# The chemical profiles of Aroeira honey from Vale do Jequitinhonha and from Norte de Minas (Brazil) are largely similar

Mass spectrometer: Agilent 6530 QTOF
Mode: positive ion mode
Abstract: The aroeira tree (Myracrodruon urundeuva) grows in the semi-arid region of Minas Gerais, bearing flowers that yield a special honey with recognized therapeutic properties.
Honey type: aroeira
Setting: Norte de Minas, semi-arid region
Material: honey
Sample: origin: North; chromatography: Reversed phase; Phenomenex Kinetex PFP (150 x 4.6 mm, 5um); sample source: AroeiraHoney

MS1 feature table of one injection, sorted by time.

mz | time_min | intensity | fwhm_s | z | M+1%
153.139 | 7.64 | 2.5e3 | 41 | - | -
328.140 | 7.64 | 1.2e3 | 5 | - | -
298.096 | 7.64 | 1.1e3 | 3 | - | -
291.135 | 7.64 | 2.6e3 | 4 | - | -
303.172 | 7.64 | 1.5e3 | 4 | - | -
323.073 | 7.64 | 1.3e3 | 4 | - | -
292.133 | 7.64 | 1.1e3 | 3 | - | -
166.958 | 7.65 | 1.1e3 | 9 | - | -
398.182 | 7.66 | 4.3e3 | 3 | 1 | 26
334.129 | 7.66 | 2.7e3 | 8 | 1 | 35
100.933 | 7.66 | 2.0e3 | 39 | - | -
186.148 | 7.66 | 1.7e3 | 4 | - | -
381.141 | 7.67 | 3.8e3 | 18 | 1 | 25
162.091 | 7.67 | 1.6e3 | 17 | - | -
140.958 | 7.68 | 1.2e3 | 12 | - | -
123.099 | 7.68 | 1.1e3 | 5 | - | -
138.092 | 7.69 | 1.9e3 | 4 | - | -
103.054 | 7.69 | 1.3e3 | 8 | - | -
301.247 | 7.69 | 1.1e3 | 5 | - | -
196.097 | 7.70 | 2.9e3 | 10 | 1 | 20
281.138 | 7.70 | 2.0e3 | 7 | - | -
329.172 | 7.70 | 1.8e3 | 11 | - | -
208.097 | 7.70 | 1.8e3 | 10 | - | -
148.076 | 7.70 | 1.7e3 | 3 | - | -
402.114 | 7.70 | 1.7e3 | 8 | - | -
389.179 | 7.71 | 1.8e3 | 5 | - | -
238.144 | 7.72 | 5.2e3 | 5 | 1 | 25
312.145 | 7.72 | 4.2e3 | 11 | - | -
175.086 | 7.72 | 1.3e3 | 4 | - | -
461.159 | 7.72 | 1.1e3 | 6 | - | -
136.112 | 7.72 | 1.1e3 | 5 | - | -
275.106 | 7.73 | 1.4e3 | 4 | - | -
396.102 | 7.73 | 1.3e3 | 8 | - | -
427.165 | 7.73 | 1.2e3 | 3 | - | -
305.145 | 7.74 | 1.3e3 | 5 | - | -
122.060 | 7.74 | 1.1e3 | 5 | - | -
162.055 | 7.75 | 5.2e3 | 4 | - | -
360.155 | 7.75 | 3.4e3 | 10 | 1 | 31
266.138 | 7.75 | 2.8e3 | 4 | 1 | 20
310.100 | 7.75 | 1.5e3 | 8 | - | -
290.142 | 7.75 | 1.3e3 | 5 | - | -
380.172 | 7.76 | 1.4e3 | 7 | - | -
499.193 | 7.76 | 1.2e3 | 12 | - | -
350.128 | 7.76 | 1.1e3 | 6 | - | -
309.097 | 7.77 | 3.9e3 | 8 | - | -
262.135 | 7.77 | 2.2e3 | 11 | - | -
134.892 | 7.77 | 1.2e3 | 6 | - | -
146.060 | 7.78 | 2.4e3 | 6 | - | -
351.078 | 7.78 | 1.2e3 | 9 | - | -
116.071 | 7.78 | 1.1e3 | 18 | - | -
320.185 | 7.79 | 2.7e3 | 5 | - | -
201.103 | 7.79 | 1.1e3 | 7 | - | -
106.066 | 7.81 | 5.3e3 | 3 | - | -
247.107 | 7.81 | 3.8e3 | 5 | - | -
393.297 | 7.81 | 2.3e3 | 64 | - | -
279.159 | 7.81 | 1.5e3 | 20 | - | -
403.147 | 7.81 | 1.4e3 | 5 | 1 | 38
234.112 | 7.81 | 1.5e3 | 5 | - | -
111.044 | 7.81 | 1.2e3 | 16 | - | -
121.030 | 7.82 | 2.3e3 | 15 | - | -
403.150 | 7.82 | 1.8e3 | 3 | 1 | 29
264.121 | 7.82 | 1.4e3 | 4 | - | -
135.044 | 7.82 | 1.1e3 | 12 | - | -
158.080 | 7.83 | 1.3e3 | 2 | - | -
143.034 | 7.83 | 1.2e3 | 27 | - | -
368.108 | 7.83 | 1.1e3 | 5 | - | -
188.108 | 7.84 | 1.3e3 | 5 | - | -
323.124 | 7.84 | 1.2e3 | 4 | - | -
158.060 | 7.85 | 2.9e3 | 9 | - | -
289.094 | 7.85 | 1.3e3 | 6 | - | -
154.975 | 7.85 | 1.2e3 | 10 | - | -
151.112 | 7.85 | 1.1e3 | 6 | - | -
131.930 | 7.86 | 4.4e3 | 133 | - | -
303.170 | 7.86 | 2.7e3 | 5 | 1 | 29
265.023 | 7.86 | 1.8e3 | 37 | - | -
175.086 | 7.86 | 1.8e3 | 5 | - | -
208.099 | 7.86 | 1.8e3 | 4 | - | -
309.095 | 7.86 | 1.4e3 | 5 | - | -
119.068 | 7.86 | 1.2e3 | 6 | - | -
118.919 | 7.86 | 3.1e3 | 11 | - | -
338.145 | 7.87 | 1.7e3 | 22 | - | -
152.982 | 7.87 | 1.4e3 | 47 | - | -
225.109 | 7.90 | 1.6e3 | 17 | - | -
320.130 | 7.90 | 1.4e3 | 13 | - | -
126.967 | 7.90 | 1.4e3 | 7 | - | -
363.117 | 7.90 | 1.4e3 | 26 | - | -
351.083 | 7.90 | 1.3e3 | 7 | - | -
392.286 | 7.90 | 1.2e3 | 14 | - | -
275.111 | 7.91 | 2.7e3 | 11 | - | -
244.941 | 7.91 | 2.0e3 | 187 | - | -
126.948 | 7.91 | 1.1e3 | 5 | - | -
381.145 | 7.91 | 2.2e3 | 53 | 1 | 34
146.060 | 7.91 | 2.1e3 | 4 | - | -
280.120 | 7.91 | 1.4e3 | 3 | - | -
231.120 | 7.92 | 2.6e3 | 11 | - | -
387.163 | 7.94 | 3.7e3 | 4 | 1 | 22
479.168 | 7.94 | 2.8e3 | 3 | - | -
289.118 | 7.94 | 2.1e3 | 5 | - | -
104.055 | 7.94 | 1.3e3 | 4 | - | -
245.095 | 7.94 | 1.1e3 | 9 | - | -
